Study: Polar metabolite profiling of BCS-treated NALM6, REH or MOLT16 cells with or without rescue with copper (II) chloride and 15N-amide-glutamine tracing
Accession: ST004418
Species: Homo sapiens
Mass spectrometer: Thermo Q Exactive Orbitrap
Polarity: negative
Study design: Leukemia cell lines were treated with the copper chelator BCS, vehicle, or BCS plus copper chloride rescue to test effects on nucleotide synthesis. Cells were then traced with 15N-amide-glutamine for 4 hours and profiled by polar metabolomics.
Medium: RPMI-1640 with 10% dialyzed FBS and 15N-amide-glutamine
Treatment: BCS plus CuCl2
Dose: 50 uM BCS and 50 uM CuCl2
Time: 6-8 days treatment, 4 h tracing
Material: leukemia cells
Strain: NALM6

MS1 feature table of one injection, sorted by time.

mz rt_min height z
341.073 11.45 7.2e5 -
261.949 11.45 1.6e6 1
667.025 11.45 2.1e5 -
362.994 11.47 2.9e5 -
135.037 11.48 7.3e5 -
405.032 11.48 3.2e5 -
438.995 11.48 1.7e5 1
213.021 11.48 1.7e5 -
188.021 11.50 1.0e6 -
184.987 11.53 1.4e6 -
154.976 11.53 2.7e5 -
78.959 11.53 2.4e5 -
232.028 11.53 2.3e5 -
206.032 11.55 1.1e6 -
134.047 11.55 5.5e5 -
451.074 11.55 2.1e5 -
421.056 11.55 1.9e5 -
334.023 11.57 3.5e5 1
128.001 11.58 2.6e6 1
334.011 11.58 1.2e6 -
115.042 11.58 2.3e5 -
421.043 11.60 1.0e6 -
149.011 11.60 7.1e5 -
277.057 11.60 2.5e5 -
235.047 11.60 2.5e5 -
239.004 11.60 2.3e5 -
144.032 11.60 2.3e5 -
246.991 11.60 2.1e5 -
365.017 11.60 2.0e5 -
86.025 11.60 1.9e5 -
316.012 11.60 1.7e5 -
295.031 11.60 1.7e5 -
257.982 11.62 9.2e5 1
263.022 11.62 3.3e5 -
404.028 11.63 2.1e6 -
127.005 11.63 6.0e5 -
403.032 11.63 6.0e5 -
135.037 11.63 5.2e5 -
214.017 11.63 4.9e5 -
488.051 11.63 3.1e5 1
293.050 11.63 2.6e5 -
146.019 11.63 2.5e5 -
135.039 11.63 2.2e5 -
350.054 11.63 1.8e5 -
368.977 11.63 1.6e5 -
303.017 11.63 1.6e5 -
129.057 11.63 1.5e5 -
359.074 11.65 2.9e5 1
261.967 11.65 1.8e5 -
135.026 11.65 5.4e5 -
423.039 11.65 4.1e5 -
135.072 11.65 3.7e5 -
335.074 11.65 2.4e5 -
126.021 11.68 2.5e5 -
112.990 11.68 2.3e5 -
335.043 11.70 5.5e5 -
99.009 11.70 6.6e5 -
333.047 11.70 1.8e5 -
365.036 11.72 3.1e5 -
265.057 11.72 2.0e5 -
337.023 11.73 5.3e5 1
440.998 11.73 2.2e5 1
158.011 11.73 2.0e5 -
450.090 11.73 2.0e5 -
179.021 11.73 1.8e5 -
197.997 11.73 1.5e5 -
424.043 11.75 2.7e6 -
406.044 11.75 1.1e6 1
165.033 11.75 3.6e5 -
367.050 11.75 3.2e5 1
405.048 11.75 3.0e5 -
353.054 11.75 2.3e5 -
285.026 11.75 2.1e5 -
168.983 11.75 2.0e5 -
461.016 11.75 1.7e5 -
197.978 11.75 1.5e5 -
165.032 11.75 1.5e5 -
439.035 11.77 9.0e5 1
417.053 11.78 7.0e5 -
423.058 11.78 4.7e5 -
237.026 11.78 4.5e5 -
348.058 11.78 2.7e5 -
140.982 11.78 2.2e5 -
288.976 11.78 1.5e5 -
398.058 11.78 1.5e5 -
313.005 11.80 2.3e6 1
87.009 11.80 1.7e6 -
312.008 11.80 6.1e5 -
419.068 11.80 1.8e5 -
671.055 11.80 1.7e5 1
343.031 11.80 1.5e5 -
98.967 11.80 1.5e5 -
424.055 11.82 1.5e6 1
362.085 11.82 8.2e5 -
383.064 11.82 1.5e5 1
426.058 11.83 3.0e6 -
100.989 11.83 1.7e6 -
267.036 11.83 1.0e6 1
443.014 11.83 4.9e5 1
578.960 11.83 4.1e5 -
381.079 11.83 2.3e5 1
397.062 11.83 1.8e5 -
449.037 11.83 1.8e5 -
485.060 11.83 1.6e5 -
572.123 11.83 1.5e5 1
308.073 11.83 1.5e5 -
441.050 11.85 1.7e6 1
409.099 11.85 8.9e5 -
617.153 11.85 4.3e5 1
673.071 11.85 2.9e5 1
279.036 11.85 2.3e5 -
338.966 11.85 1.9e5 -
611.146 11.85 1.9e5 1
457.025 11.85 1.6e5 -
393.049 11.87 1.9e5 -
336.058 11.88 8.8e5 1
242.031 11.88 6.0e5 1
340.982 11.88 5.5e5 -
165.051 11.88 2.1e5 -
408.060 11.88 1.6e5 -
651.076 11.88 1.5e5 1
306.016 11.90 2.1e6 -
304.996 11.90 1.5e6 -
305.063 11.90 5.6e5 1
321.008 11.90 5.6e5 -
263.022 11.90 5.5e5 1
322.972 11.90 5.0e5 -
233.012 11.90 3.6e5 -
161.028 11.90 2.8e5 -
259.008 11.90 1.7e5 -
245.011 11.92 2.8e5 -
364.053 11.92 1.5e6 1
235.027 11.92 4.3e5 -
292.068 11.92 4.0e5 1
588.076 11.92 2.2e5 1
191.038 11.92 1.7e5 -
323.006 11.92 1.5e5 -
418.960 11.94 2.8e5 -
377.013 11.94 2.5e5 1
298.917 11.95 2.2e6 -
201.053 11.95 6.8e5 -
128.970 11.95 6.7e5 1
166.976 11.95 5.5e5 -
304.000 11.95 4.2e5 -
204.981 11.95 3.1e5 -
269.015 11.95 1.7e5 -
114.021 11.95 1.6e5 -
290.948 11.97 4.6e5 1
591.067 11.97 2.3e5 1
299.917 11.97 1.7e5 -
148.956 11.97 1.9e6 -
132.997 11.97 3.8e5 -
304.012 11.97 3.1e5 1
277.018 11.97 2.9e5 -
221.939 11.97 2.5e5 -
215.057 11.97 2.4e5 -
200.954 11.97 2.3e5 -
273.007 11.97 2.0e5 -
320.991 11.97 1.9e5 1
112.990 11.97 1.8e5 -
154.949 11.97 1.8e5 -
289.001 11.97 1.7e5 -
410.991 11.97 1.7e5 1
262.026 11.97 1.5e5 -
278.016 12.00 6.9e5 -
265.020 12.00 2.7e5 -
202.943 12.00 2.6e5 -
209.977 12.00 2.3e5 -
296.026 12.02 8.7e5 1
110.972 12.02 4.8e5 -
88.991 12.02 4.0e5 -
88.986 12.02 3.4e5 -
186.966 12.02 1.8e5 -
432.985 12.02 1.5e5 -
145.016 12.05 2.4e6 -
210.973 12.05 8.9e5 -
200.966 12.05 5.4e5 -
78.959 12.05 2.3e5 -
319.984 12.05 2.2e5 -
309.047 12.05 2.0e5 -
112.989 12.05 1.7e5 -
203.021 12.05 1.6e5 -
96.960 12.07 1.0e6 -
288.950 12.07 8.4e5 -
261.073 12.07 3.9e5 1
287.954 12.10 1.9e5 -
270.940 12.10 1.9e5 -
247.058 12.10 1.8e5 -
270.992 12.10 1.7e5 -
113.026 12.10 1.7e5 -
197.978 12.10 1.5e5 -
275.018 12.12 2.7e5 -
320.063 12.13 3.0e5 -
409.044 12.17 9.0e5 -
595.924 12.17 2.9e5 1
235.010 12.18 7.8e5 1
408.047 12.18 2.5e5 -
118.944 12.18 2.3e5 -
304.983 12.18 2.3e5 -
197.978 12.18 2.0e5 -
272.042 12.18 1.7e5 -
445.009 12.20 2.7e5 -
96.960 12.20 2.4e6 -
390.982 12.20 4.2e5 -
485.964 12.20 2.8e5 -
194.929 12.20 2.1e5 -
505.928 12.23 3.1e6 1
78.959 12.23 3.6e5 -
231.015 12.23 3.3e5 -
142.016 12.23 2.8e5 -
253.459 12.23 2.4e5 2
351.038 12.23 1.9e5 1
494.944 12.23 1.5e5 1
482.962 12.25 2.6e6 -
392.904 12.25 4.6e5 1
252.461 12.25 2.3e6 2
403.992 12.25 9.8e5 1
251.962 12.25 7.2e5 -
186.006 12.25 5.8e5 -
402.995 12.25 3.1e5 -
174.042 12.25 2.0e5 -
112.019 12.25 1.9e5 -
391.033 12.27 3.6e5 -
145.016 12.28 2.3e6 -
504.931 12.28 9.0e5 -
318.047 12.28 2.4e5 -
112.990 12.28 1.7e5 -
440.050 12.28 1.5e5 -
372.971 12.30 1.8e5 1
290.968 12.30 5.7e5 -
294.994 12.30 5.2e5 -
365.037 12.30 3.2e5 1
305.063 12.30 2.4e5 -
316.031 12.30 1.8e5 -
96.970 12.33 7.4e5 -
423.023 12.33 7.2e5 1
124.018 12.33 5.4e5 -
212.990 12.33 4.8e5 -
415.956 12.33 3.8e5 -
123.010 12.33 3.4e5 -
407.028 12.33 2.9e5 -
304.996 12.33 2.4e5 -
191.012 12.33 1.5e5 -
173.010 12.35 1.0e6 1
125.026 12.35 3.7e5 -
244.047 12.38 4.3e5 1
168.992 12.38 2.3e5 -
360.971 12.38 1.9e5 -
437.925 12.38 1.5e5 -
338.989 12.40 2.8e6 1
310.989 12.40 5.2e5 1
163.026 12.40 2.2e6 1
607.062 12.43 2.6e5 1
262.057 12.43 1.5e5 -
388.967 12.45 2.2e5 1
277.057 12.45 1.5e5 -
426.070 12.50 3.3e5 1
201.041 12.50 1.8e5 -
252.468 12.53 8.3e5 -
87.009 12.53 7.4e5 -
504.946 12.53 2.7e5 -
333.047 12.53 2.1e5 -
481.978 12.55 8.6e5 -
449.058 12.55 1.7e5 1
483.972 12.55 1.5e6 -
147.031 12.55 1.4e6 -
482.976 12.55 7.8e5 -
382.063 12.55 5.1e5 1
505.942 12.55 5.0e5 -
421.064 12.55 2.9e5 1
112.990 12.55 1.6e5 -
219.015 12.55 1.5e5 -
252.968 12.57 2.2e5 -
363.038 12.58 5.7e5 1
247.010 12.58 4.8e5 -
503.947 12.58 2.5e5 -
404.006 12.60 1.7e5 1
251.470 12.60 3.9e5 -
274.057 12.60 2.4e5 -
229.977 12.60 1.9e5 -
484.977 12.60 1.8e5 1
506.945 12.60 1.5e5 -
381.049 12.62 2.0e6 1
337.042 12.62 3.6e5 -
122.993 12.63 2.9e6 -
116.985 12.63 2.0e6 -
380.053 12.63 4.7e5 -
251.969 12.63 4.6e5 -
153.991 12.63 3.1e5 -
140.037 12.63 2.9e5 -
166.016 12.63 2.4e5 -
184.026 12.63 2.1e5 -
335.063 12.65 1.1e6 1
151.995 12.65 7.3e5 -
359.026 12.65 2.4e5 -
362.042 12.65 1.6e5 -
304.079 12.67 4.6e5 1
135.032 12.68 1.6e6 -
360.058 12.68 2.5e5 -
123.988 12.68 1.9e5 -
197.995 12.70 1.3e6 -
154.003 12.70 3.1e5 -
125.008 12.70 2.5e5 -
94.996 12.70 1.5e5 -
458.903 12.72 2.3e5 -
110.993 12.73 2.8e6 1
197.978 12.73 1.7e6 -
108.005 12.73 1.4e6 -
124.996 12.73 1.1e6 -
197.913 12.73 1.0e6 -
136.996 12.73 9.4e5 -
135.988 12.73 8.2e5 -
197.975 12.73 7.6e5 -
319.031 12.73 7.4e5 -
107.992 12.73 7.0e5 -
154.005 12.73 6.2e5 -
98.490 12.73 6.0e5 -
197.972 12.73 4.3e5 -
153.947 12.73 3.4e5 -
390.068 12.73 2.1e5 1
124.988 12.73 1.9e5 -
82.996 12.73 1.5e5 -
330.047 12.75 1.7e5 1
138.987 12.75 7.5e5 -
139.995 12.75 2.5e5 -
275.014 12.75 2.4e5 -
167.990 12.75 2.2e5 -
291.036 12.75 1.9e5 -
351.058 12.75 1.8e5 -
372.058 12.75 1.7e5 1
213.079 12.75 1.6e5 -
152.998 12.75 1.5e5 -
418.963 12.77 6.1e5 1
440.945 12.77 1.5e5 1
197.979 12.78 1.8e6 -
198.061 12.78 1.0e6 -
168.985 12.78 8.0e5 -
154.986 12.78 4.1e5 -
154.049 12.78 3.3e5 -
259.961 12.78 2.2e5 -
164.019 12.78 2.0e5 -
109.009 12.78 1.7e5 -
219.969 12.80 1.0e6 1
378.049 12.80 3.4e5 1
226.019 12.80 3.0e5 -
200.995 12.80 2.2e5 -
422.088 12.80 1.7e5 1
233.031 12.80 1.7e5 -
197.962 12.80 1.7e5 -
287.041 12.80 1.6e5 -
307.031 12.80 1.5e5 -
197.998 12.83 1.5e6 -
461.058 12.83 1.1e6 1
197.915 12.83 8.5e5 -
154.005 12.83 3.7e5 -
153.948 12.83 2.6e5 -
215.978 12.83 2.6e5 -
339.057 12.83 2.6e5 -
141.021 12.83 2.3e5 -
177.042 12.83 1.8e5 -
259.046 12.83 1.7e5 -
116.037 12.83 1.6e5 -
185.988 12.83 1.5e5 -
331.031 12.83 1.5e5 -
172.027 12.85 4.7e5 -
349.042 12.85 3.0e5 1
251.041 12.85 2.5e5 1
233.155 12.85 1.6e5 1
337.960 12.87 2.3e5 -
216.016 12.88 1.2e6 1
219.176 12.88 2.8e5 -
199.171 12.88 1.9e5 -
131.000 12.88 1.7e5 -
128.999 12.88 1.6e5 -
304.031 12.88 1.5e5 -
171.140 12.90 2.0e5 -
117.021 12.96 4.4e5 -
112.989 12.96 1.6e5 -
134.995 12.98 2.5e5 -
116.001 12.98 1.8e5 -
509.079 13.01 1.6e5 1
427.054 13.03 6.0e5 1
238.968 13.03 1.5e5 -
138.966 13.06 5.9e5 -
426.058 13.06 1.7e5 -
256.956 13.08 1.4e6 -
116.989 13.08 1.8e5 -
337.042 13.11 8.1e5 -
178.959 13.13 1.8e5 -
116.988 13.13 1.5e5 -
523.977 13.21 1.8e5 -
580.025 13.21 1.5e5 1
546.944 13.23 9.6e5 -
388.945 13.23 1.7e5 -
524.975 13.23 1.5e6 1
141.021 13.23 5.4e5 1
543.953 13.23 4.8e5 1
409.044 13.23 2.1e5 -
521.984 13.25 7.5e5 -
271.473 13.25 2.2e5 2
